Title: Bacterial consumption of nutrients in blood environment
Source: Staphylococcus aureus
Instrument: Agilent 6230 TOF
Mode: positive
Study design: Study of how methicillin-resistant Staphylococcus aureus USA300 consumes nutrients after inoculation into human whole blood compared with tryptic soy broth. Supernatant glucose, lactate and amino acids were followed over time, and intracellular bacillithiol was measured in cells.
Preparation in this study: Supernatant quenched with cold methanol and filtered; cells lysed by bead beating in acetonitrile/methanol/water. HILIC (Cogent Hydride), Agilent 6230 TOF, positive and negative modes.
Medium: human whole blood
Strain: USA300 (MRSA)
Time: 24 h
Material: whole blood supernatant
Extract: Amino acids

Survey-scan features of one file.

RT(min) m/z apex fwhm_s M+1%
2.10 266.199 4.2e4 5 -
2.12 334.084 1.9e5 10 14
2.12 197.103 5.7e4 5 -
2.12 217.101 4.2e4 4 -
2.18 100.076 2.7e6 7 -
2.18 158.120 5.2e5 7 10
2.18 141.102 3.0e5 7 10
2.18 199.147 2.8e5 5 12
2.18 139.078 5.7e4 6 -
2.20 157.027 6.2e5 10 4
2.20 98.984 4.1e5 10 -
2.20 198.051 1.7e5 10 7
2.20 353.124 1.7e5 10 21
2.20 215.070 1.0e5 10 -
2.20 160.133 9.3e4 8 -
2.20 159.038 7.5e4 7 -
2.20 146.117 6.1e4 12 -
2.20 140.011 4.6e4 10 -
2.20 410.052 4.0e4 124 24
2.22 409.185 1.8e5 28 25
2.22 466.114 4.6e4 125 26
2.23 496.288 4.0e4 9 -
2.25 397.215 3.9e4 10 24
2.30 159.034 6.0e4 6 -
2.30 295.070 5.9e4 9 -
2.32 137.046 4.1e6 8 7
2.32 273.088 1.9e6 8 14
2.32 178.074 6.0e5 8 -
2.32 195.090 5.8e5 8 11
2.32 197.106 1.1e5 9 -
2.32 183.090 1.0e5 10 -
2.32 266.201 1.0e5 7 19
2.33 210.138 1.1e5 7 -
2.33 378.196 6.2e4 190 -
2.37 262.064 9.3e4 7 12
2.40 153.067 8.2e4 8 10
2.42 79.021 5.6e4 8 -
2.42 251.040 5.4e4 7 -
2.42 167.051 5.4e4 9 -
2.43 126.022 1.2e5 8 -
2.43 184.067 4.1e4 8 -
2.45 75.044 8.7e4 80 -
2.48 102.088 2.8e5 79 7
2.48 212.106 7.5e4 9 -
2.50 59.057 3.8e6 188 -
2.50 117.093 2.3e6 88 -
2.50 119.098 6.6e5 71 -
2.50 88.076 1.7e5 80 -
2.50 84.081 1.6e5 81 -
2.50 143.118 6.8e4 101 -
2.50 129.102 6.5e4 90 -
2.50 147.103 5.5e4 103 -
2.52 133.091 6.8e4 18 -
2.53 162.079 1.5e5 203 -
2.53 158.155 7.5e4 86 14
2.57 282.282 9.2e4 98 22
2.60 338.345 1.8e5 96 26
2.62 482.324 9.7e4 15 27
2.62 89.063 6.0e4 82 -
2.62 148.129 4.0e4 96 -
2.65 133.088 5.8e4 4 -
2.67 153.067 1.1e5 8 8
2.67 79.021 6.9e4 9 -
2.67 199.110 5.4e4 24 -
2.72 126.022 1.6e5 12 4
2.72 251.040 8.0e4 9 10
2.72 167.051 7.1e4 11 -
2.72 184.066 5.1e4 11 -
2.73 466.334 4.6e4 11 28
2.77 134.082 4.6e4 89 -
2.83 118.086 4.5e6 90 -
2.83 101.072 1.5e6 96 -
2.83 106.086 1.1e5 105 -
2.88 60.045 9.3e6 92 -
2.88 120.102 2.0e5 89 -
2.88 148.098 6.8e4 78 -
2.88 438.302 4.6e4 10 26
2.95 123.057 2.2e5 17 -
2.97 484.260 5.4e4 253 -
2.97 164.086 4.4e4 18 -
2.98 482.324 1.5e5 10 26
2.98 502.296 7.9e4 12 28
2.98 525.273 3.9e4 14 -
3.00 258.221 1.3e5 10 18
3.00 185.131 1.0e5 10 14
3.00 314.289 5.1e4 10 23
3.03 480.312 1.0e5 10 29
3.12 478.296 8.5e4 11 28
3.15 454.297 1.0e5 11 26
3.23 482.277 4.2e4 74 32
3.32 185.132 9.0e4 10 14
3.33 258.221 1.2e5 10 -
3.33 207.114 5.9e4 10 -
3.33 314.290 3.8e4 10 23
3.45 124.086 6.6e4 114 -
3.63 443.339 4.6e4 192 -
3.65 383.150 2.6e5 206 22
3.73 194.120 4.9e4 182 -
3.73 278.215 4.2e4 157 -
3.73 394.356 4.0e4 196 -
3.77 399.310 5.0e4 173 -
3.80 171.187 1.5e5 148 14
3.82 267.082 3.8e4 18 -
3.85 527.162 6.5e4 14 23
3.87 130.160 2.6e6 151 -
3.90 134.118 1.1e5 189 -
3.93 847.551 5.3e4 12 50
3.93 188.203 5.1e4 150 -
4.02 131.163 2.5e5 151 -
4.10 367.242 2.0e5 190 27
4.15 532.400 4.4e4 143 39
4.23 806.569 2.2e5 37 49
4.23 475.329 1.3e5 11 39
4.23 453.348 4.9e4 12 30
4.23 828.551 4.2e4 33 54
4.25 148.044 2.6e5 26 -
4.25 189.071 6.7e4 27 -
4.28 808.584 1.5e5 32 -
4.28 527.163 4.6e4 14 21
4.33 809.588 7.2e4 32 -
4.33 830.566 3.8e4 36 48
4.38 782.571 7.0e5 29 48
4.40 820.529 5.3e4 30 55
4.41 657.324 2.5e5 27 35
4.41 804.552 1.9e5 30 51
4.43 784.584 2.8e5 32 43
4.43 794.601 4.4e4 35 49
4.45 756.554 5.0e4 29 44
4.51 77.078 6.5e4 157 -
4.53 475.329 1.4e5 10 -
4.53 453.347 5.3e4 10 31
4.55 758.571 6.8e5 34 -
4.55 144.983 3.8e4 158 -
4.60 759.574 3.2e5 34 -
4.61 780.553 2.6e5 42 49
4.63 796.531 6.8e4 51 50
4.68 341.051 8.4e4 15 15
4.70 516.248 6.3e4 41 39
4.75 180.101 2.0e5 115 -
4.80 173.080 8.3e4 109 -
4.81 152.065 4.6e4 16 -
4.81 174.041 3.9e4 13 -
4.85 105.043 2.3e6 109 -
4.85 81.031 7.7e5 109 -
4.85 139.074 5.1e5 105 8
4.85 163.086 4.3e5 114 -
4.85 146.070 3.0e5 109 -
4.86 122.058 2.1e6 111 -
4.86 121.016 5.4e4 129 -
4.88 76.076 1.5e6 151 -
4.90 64.016 1.3e6 111 -
4.90 106.045 1.3e5 110 -
4.90 138.036 6.7e4 122 -
4.90 57.020 4.7e4 194 -
4.90 164.090 4.0e4 110 -
4.91 426.361 9.6e4 12 32
4.95 537.397 7.8e4 45 -
4.95 400.345 7.4e4 12 28
4.95 424.351 4.4e4 13 28
4.98 283.045 1.0e5 11 12
5.00 79.990 2.0e5 125 3
5.00 97.005 1.3e5 126 -
5.03 328.144 4.6e4 16 20
5.05 287.072 5.6e4 12 -
5.06 265.089 3.9e5 11 12
5.08 252.114 3.9e4 10 -
5.10 205.100 6.7e5 11 14
5.10 760.584 1.7e5 15 40
5.10 246.127 1.1e5 12 -
5.10 175.074 6.7e4 11 -
5.10 810.599 6.4e4 64 50
5.10 263.143 5.8e4 11 -
5.10 192.089 4.1e4 12 -
5.11 166.088 2.4e6 12 11
5.11 207.115 6.4e5 12 14
5.11 134.045 2.3e5 11 5
5.11 120.082 1.2e5 12 -
5.11 786.601 1.1e5 15 47
5.11 188.072 6.7e4 13 -
5.13 224.131 2.9e5 13 16
5.15 294.161 1.4e5 14 20
5.16 689.213 1.1e5 10 26
5.16 274.277 6.2e4 51 19
5.16 240.127 4.5e4 10 -
5.18 182.083 3.8e5 11 12
5.18 223.111 1.0e5 11 -
5.20 247.148 2.6e6 10 17
5.20 701.561 2.9e5 8 45
5.20 723.542 1.0e5 10 45
5.20 493.285 5.1e4 5 35
5.21 132.103 1.7e6 6 8
5.21 150.059 4.6e5 8 -
5.21 190.146 2.7e5 7 -
5.21 148.063 1.7e5 7 11
5.21 86.096 1.5e5 7 -
5.21 703.574 1.2e5 8 40
5.21 230.117 7.5e4 7 -
5.21 191.087 6.5e4 8 -
5.23 118.087 7.7e5 7 -
5.23 360.207 4.3e5 3 -
